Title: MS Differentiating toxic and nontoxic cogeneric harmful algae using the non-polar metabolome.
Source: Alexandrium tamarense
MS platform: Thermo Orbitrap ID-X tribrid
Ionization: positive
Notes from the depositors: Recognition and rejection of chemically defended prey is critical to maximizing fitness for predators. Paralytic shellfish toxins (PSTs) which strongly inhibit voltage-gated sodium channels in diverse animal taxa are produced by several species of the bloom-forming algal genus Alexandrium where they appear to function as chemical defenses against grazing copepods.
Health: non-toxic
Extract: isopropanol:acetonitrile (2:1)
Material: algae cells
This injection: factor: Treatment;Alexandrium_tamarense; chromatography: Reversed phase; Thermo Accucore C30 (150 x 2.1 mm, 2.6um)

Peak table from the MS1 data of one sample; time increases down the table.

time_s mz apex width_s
490 742.674 1.6e6 5
490 726.643 1.4e6 5
490 849.774 1.1e6 5
490 1535.307 8.2e5 7
490 1068.896 6.2e5 4
490 1553.348 5.4e5 3
490 523.472 5.2e5 7
490 1062.870 5.1e5 6
490 547.472 4.9e5 4
490 575.503 4.6e5 4
490 1579.364 4.2e5 4
490 1003.772 4.0e5 5
490 1660.499 3.4e5 3
490 1404.150 3.2e5 5
491 1118.911 6.2e5 4
491 1661.500 5.8e5 3
491 1132.927 5.3e5 4
491 893.682 5.3e5 4
491 1629.403 5.1e5 5
491 1215.936 4.9e5 8
491 1086.870 4.7e5 8
491 1082.911 3.6e5 5
491 841.669 3.6e5 5
491 848.770 1.2e6 5
491 1053.788 7.9e5 4
491 721.557 7.9e5 7
491 1558.082 3.4e5 3
492 1202.911 7.7e5 3
492 1095.860 7.0e5 6
492 1584.098 3.7e5 4
493 1794.486 1.5e6 5
493 1627.056 8.1e5 4
493 1088.885 7.6e5 9
493 413.266 6.4e5 3
493 1555.364 5.6e5 4
493 1114.901 5.3e5 6
493 1560.319 4.3e5 3
493 479.392 1.6e6 4
493 1214.933 4.4e5 8
494 959.746 4.7e5 2
